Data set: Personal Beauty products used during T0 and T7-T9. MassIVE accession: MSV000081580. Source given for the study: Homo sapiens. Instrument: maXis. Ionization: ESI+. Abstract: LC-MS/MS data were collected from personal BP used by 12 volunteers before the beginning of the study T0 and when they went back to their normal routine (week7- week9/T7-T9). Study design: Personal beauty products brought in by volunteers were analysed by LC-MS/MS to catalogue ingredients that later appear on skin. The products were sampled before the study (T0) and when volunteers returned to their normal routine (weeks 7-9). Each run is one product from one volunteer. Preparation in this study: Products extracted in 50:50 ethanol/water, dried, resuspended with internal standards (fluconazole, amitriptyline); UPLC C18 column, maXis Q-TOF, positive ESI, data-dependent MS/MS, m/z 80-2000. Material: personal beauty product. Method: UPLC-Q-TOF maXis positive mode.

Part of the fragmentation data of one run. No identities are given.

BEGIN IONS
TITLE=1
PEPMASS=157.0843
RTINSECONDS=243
97.1003 31
138.1324 18
139.9821 25
157.0827 100
END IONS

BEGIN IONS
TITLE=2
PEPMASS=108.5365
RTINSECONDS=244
89.2346 16
96.0083 31
97.5137 49
98.5118 100
END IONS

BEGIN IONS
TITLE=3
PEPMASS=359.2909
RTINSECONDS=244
96.0434 6
105.0270 3
119.0839 8
157.1175 7
163.0728 19
164.1543 7
197.1480 9
203.0647 9
208.1758 4
215.0525 10
217.8691 10
225.8100 7
236.1992 9
237.2065 4
238.2183 16
239.2222 17
241.1140 8
250.0862 6
254.2153 19
256.2295 100
256.7763 6
257.0631 3
257.1460 4
257.2263 7
258.2182 8
263.1612 8
279.2139 8
287.1219 5
292.9519 7
308.1843 8
316.8576 4
339.2612 6
343.1539 5
343.2018 7
355.2229 7
359.2908 35
END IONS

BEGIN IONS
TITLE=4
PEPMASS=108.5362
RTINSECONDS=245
77.9975 100
87.0035 94
90.9480 84
96.0084 70
END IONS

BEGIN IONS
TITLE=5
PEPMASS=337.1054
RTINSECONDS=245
97.0944 12
125.1289 37
151.0961 42
151.1132 32
180.1763 22
184.9007 27
235.0986 29
257.1428 30
296.2104 27
317.1903 24
319.1974 29
319.2862 21
331.2211 18
335.2346 27
337.1024 100
END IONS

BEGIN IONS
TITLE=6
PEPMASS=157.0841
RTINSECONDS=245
101.9812 25
137.9806 39
139.1108 12
157.0853 100
END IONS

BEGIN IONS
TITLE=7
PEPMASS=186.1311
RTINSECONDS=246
99.0632 32
125.9843 23
127.0930 60
135.1187 34
143.9981 45
144.9985 24
145.1073 70
146.0296 36
153.0943 35
157.0701 34
162.0040 27
163.0254 37
163.1133 100
164.1161 29
167.1414 37
181.1268 34
181.9821 44
186.1303 68
END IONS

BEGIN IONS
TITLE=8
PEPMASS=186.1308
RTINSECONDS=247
105.0718 27
142.0714 21
143.9961 18
145.0991 26
147.0958 15
149.9376 18
157.0502 25
162.0091 27
163.1134 100
163.1390 26
163.9633 13
165.1185 9
172.9468 8
173.9679 18
176.0349 20
181.1266 68
186.1300 63
END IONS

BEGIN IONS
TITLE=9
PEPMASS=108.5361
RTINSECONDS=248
89.5034 30
96.0122 11
96.9495 16
97.5201 38
98.5136 100
98.5573 19
98.6067 5
98.6442 20
98.7350 8
100.0490 8
END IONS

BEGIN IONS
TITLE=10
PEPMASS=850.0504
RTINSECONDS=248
211.1146 40
238.2118 32
258.0840 45
320.9187 32
334.9435 33
337.2432 81
337.2782 52
341.9286 50
349.2533 38
374.2308 37
387.1975 48
390.8126 42
392.9731 43
418.1683 54
421.1942 44
442.2963 50
470.7560 43
517.3381 48
543.9625 24
544.9118 40
565.1813 23
571.2469 30
575.2021 40
595.7263 25
647.0447 53
675.9622 29
693.1836 30
714.3521 41
727.7239 42
773.9553 27
787.1851 42
792.0843 37
803.1108 25
807.9973 100
808.9943 44
850.0449 39
END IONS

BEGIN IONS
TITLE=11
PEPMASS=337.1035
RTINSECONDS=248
110.0695 15
126.0507 72
126.0735 31
128.9243 11
155.1402 20
171.1293 23
176.9778 16
195.1156 19
205.8960 10
212.2015 73
213.2052 35
213.8356 11
218.8708 16
221.8602 13
233.8140 36
234.1807 93
235.1809 19
239.2469 24
240.9473 15
255.0653 14
264.1166 22
276.3445 9
279.1607 15
279.2411 100
280.2439 15
282.3084 21
284.7755 20
294.2749 19
296.9944 15
313.0297 12
320.2033 20
331.2282 16
332.1406 12
333.9837 12
335.2455 16
337.1034 39
END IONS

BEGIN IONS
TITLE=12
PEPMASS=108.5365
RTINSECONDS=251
87.0046 23
90.9025 19
95.5822 2
97.5125 30
98.5119 100
99.0415 5
99.5268 25
106.6755 9
END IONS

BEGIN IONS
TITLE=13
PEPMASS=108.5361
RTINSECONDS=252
87.0009 18
96.0103 29
97.5161 7
98.5118 100
99.8881 14
100.1664 13
END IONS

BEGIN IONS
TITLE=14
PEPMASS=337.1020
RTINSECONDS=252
107.9668 19
116.0018 24
151.0986 25
154.8036 28
167.8606 12
188.9942 22
195.0823 18
257.1779 17
257.9021 13
277.2509 16
291.8234 3
292.9792 5
295.1917 9
300.1926 15
309.2147 5
320.1003 6
332.8694 12
337.1041 100
END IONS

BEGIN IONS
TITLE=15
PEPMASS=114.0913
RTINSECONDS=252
75.7681 35
89.5279 29
114.0928 100
END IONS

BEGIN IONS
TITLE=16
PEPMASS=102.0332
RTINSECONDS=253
84.9603 80
88.0238 100
END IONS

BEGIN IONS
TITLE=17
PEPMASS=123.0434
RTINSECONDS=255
78.9449 8
79.0196 60
88.0225 100
88.1040 6
89.1070 12
91.0247 25
92.1196 24
97.0270 28
100.0322 24
102.0293 30
109.0353 28
111.0409 24
END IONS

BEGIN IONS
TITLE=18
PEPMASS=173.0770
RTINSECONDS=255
109.1079 29
131.1026 26
148.9784 29
153.9687 13
155.0114 21
167.9507 5
169.1922 35
173.0741 100
END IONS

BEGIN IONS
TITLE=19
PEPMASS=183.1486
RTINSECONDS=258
75.9898 34
97.9689 64
101.9430 24
113.9663 32
137.0574 31
141.9556 100
142.9661 28
153.0599 42
155.9708 32
156.1378 66
159.9697 60
183.1515 49
END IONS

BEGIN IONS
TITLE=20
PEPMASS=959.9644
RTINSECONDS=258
222.1478 27
255.0878 40
291.1922 30
380.2429 26
401.0460 23
422.3459 27
443.0203 19
473.5209 9
475.7774 17
541.8770 21
588.7554 27
590.0634 32
625.1158 31
639.1958 31
653.8494 22
655.0445 5
662.1307 35
674.0517 24
724.1894 37
748.1318 16
750.7658 32
769.4607 35
789.7089 12
821.0300 25
824.2515 42
828.5377 43
927.6838 27
958.0042 28
959.9686 100
END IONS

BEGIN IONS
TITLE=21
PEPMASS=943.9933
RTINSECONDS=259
321.2539 28
367.0322 29
399.1572 13
431.1176 18
452.0157 15
519.0401 17
533.0650 31
558.7961 15
565.3567 3
593.2597 32
601.9294 21
616.8767 21
650.2198 14
656.8367 28
668.9415 15
669.2757 10
691.1549 20
707.0920 29
715.0170 28
755.6981 10
771.9055 38
776.9731 13
783.4978 12
812.1282 8
815.0258 16
835.7634 15
842.0452 23
849.8683 19
855.0283 12
922.4417 17
940.9794 11
943.9927 100
END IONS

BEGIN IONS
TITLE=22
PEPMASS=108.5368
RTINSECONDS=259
95.5104 42
96.0081 39
98.5110 100
98.5278 39
98.5791 5
END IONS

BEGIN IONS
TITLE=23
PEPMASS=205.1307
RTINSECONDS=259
140.9930 42
159.0071 34
162.9950 42
165.1288 31
181.0662 10
189.1255 27
197.0114 51
205.1331 100
END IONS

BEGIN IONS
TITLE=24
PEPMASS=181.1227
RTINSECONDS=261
113.9639 27
121.1034 18
122.1074 17
126.9680 17
135.1395 14
136.1234 13
137.1296 21
139.0944 21
141.9600 14
143.9948 13
151.1474 19
156.1347 14
159.9737 14
179.1105 18
181.1241 100
END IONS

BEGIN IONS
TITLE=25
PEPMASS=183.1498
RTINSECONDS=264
97.9715 45
114.9551 26
114.9700 10
115.9804 30
125.0289 25
131.9760 34
140.9953 42
141.9551 37
142.9566 11
156.1380 66
159.9682 100
160.0264 28
162.1357 24
END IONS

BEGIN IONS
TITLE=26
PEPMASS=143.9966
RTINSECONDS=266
88.0201 74
104.0413 66
110.9661 8
111.0373 83
120.0426 100
125.0934 64
125.9843 45
126.9994 76
127.0375 74
127.0689 19
143.9949 59
END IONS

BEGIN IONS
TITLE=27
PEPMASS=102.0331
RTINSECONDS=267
79.0185 100
88.0230 98
88.1022 21
97.0293 88
END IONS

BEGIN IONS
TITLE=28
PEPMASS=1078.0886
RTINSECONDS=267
154.0922 14
157.0528 12
157.0835 100
157.1046 11
157.1201 16
158.0884 13
158.1259 8
159.1199 12
173.0803 17
185.8455 9
241.1327 7
310.1070 4
407.7622 9
427.1723 4
472.2197 10
508.6665 7
557.1572 10
612.7172 9
614.7906 8
618.3052 14
618.7848 4
619.4922 13
635.1212 8
702.3793 6
784.5220 13
801.1860 7
814.9236 8
826.2618 8
899.3724 9
943.9938 6
958.7288 5
960.2498 8
1007.0394 11
1024.9781 10
1029.7762 8
1039.5920 5
END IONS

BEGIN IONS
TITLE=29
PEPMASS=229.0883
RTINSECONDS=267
101.0578 33
105.0312 24
111.0478 26
123.0451 17
151.0372 100
153.0821 29
153.1239 31
154.1391 40
212.1994 23
END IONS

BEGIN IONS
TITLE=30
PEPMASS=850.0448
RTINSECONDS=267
236.9618 44
245.9366 43
253.9112 23
309.9740 43
340.9628 36
355.8417 38
431.9724 41
441.2146 47
498.0382 33
545.1165 60
562.8826 35
563.9632 55
566.9460 53
599.9606 52
611.8269 47
613.0273 52
667.1123 37
670.4952 54
675.9792 39
677.3124 56
693.9905 37
695.8405 31
747.1154 29
750.2430 43
762.7863 10
770.9835 29
785.0121 39
801.2761 28
802.1936 29
808.0076 100
808.9680 31
809.0083 81
811.0013 26
811.3297 10
848.2986 33
850.0554 99
END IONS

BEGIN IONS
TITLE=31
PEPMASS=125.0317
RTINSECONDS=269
84.9603 100
END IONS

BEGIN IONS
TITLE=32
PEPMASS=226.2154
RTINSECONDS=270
80.9464 46
143.9901 31
168.0410 27
205.0127 29
210.0012 24
210.9328 32
222.0321 37
226.2173 100
END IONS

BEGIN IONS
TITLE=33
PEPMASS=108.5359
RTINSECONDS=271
87.0047 83
93.0666 63
96.0128 100
97.0181 88
99.1029 23
106.0339 46
END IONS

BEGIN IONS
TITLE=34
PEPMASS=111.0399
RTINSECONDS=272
79.0192 26
88.0216 100
88.1096 13
96.0095 25
97.0259 63
99.0107 58
106.0339 36
END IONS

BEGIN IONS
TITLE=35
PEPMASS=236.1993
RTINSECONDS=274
111.0897 36
129.1042 88
130.0877 37
149.0529 19
176.9726 48
187.0045 40
189.0489 31
201.8258 29
231.9272 28
236.2019 100
END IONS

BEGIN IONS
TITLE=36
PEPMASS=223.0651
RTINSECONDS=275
77.9958 17
101.0139 8
113.9597 7
177.9764 14
178.9723 13
182.9569 15
187.9653 6
191.0020 15
191.9932 11
207.0305 40
207.0486 9
209.0126 14
210.0203 17
219.0504 11
223.0622 100
END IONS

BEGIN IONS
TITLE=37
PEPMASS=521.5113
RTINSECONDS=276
188.9178 31
226.9527 32
247.9375 55
250.9674 38
265.1387 36
321.8990 30
337.1047 17
338.8919 38
357.1666 43
368.9503 32
384.8776 37
386.0407 28
388.2585 29
425.2596 53
443.3843 50
444.4021 32
445.3246 53
447.2943 41
451.4832 39
464.9899 27
482.8672 38
493.3641 15
498.4508 27
498.4894 62
498.6017 22
499.1523 41
502.5023 37
506.1810 28
507.1924 15
507.4961 100
508.2739 24
508.2972 15
508.3043 19
508.4557 19
511.2028 21
512.5116 56
END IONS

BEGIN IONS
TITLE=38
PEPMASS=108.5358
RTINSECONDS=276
87.0028 71
90.9499 50
95.0137 100
96.0104 90
97.9013 29
105.0169 54
105.9377 38
END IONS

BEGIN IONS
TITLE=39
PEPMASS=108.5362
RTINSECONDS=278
87.0047 77
89.9630 100
96.0065 100
END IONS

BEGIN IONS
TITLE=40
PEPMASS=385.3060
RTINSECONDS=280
109.0956 17
181.0795 16
197.1864 13
198.2047 14
199.9887 14
208.2017 7
225.1773 15
228.7863 13
241.1234 9
242.9853 18
243.1403 14
277.8372 10
279.2174 19
280.2248 17
281.3141 8
282.1650 20
282.2444 100
282.2819 6
282.3420 7
283.2522 33
283.7199 6
284.2526 11
285.1750 12
297.1419 15
301.9208 12
315.2039 9
330.9464 10
336.8274 14
343.1240 17
346.2397 20
349.2313 12
351.1472 9
352.1127 12
367.2646 16
369.1414 13
385.3018 27
END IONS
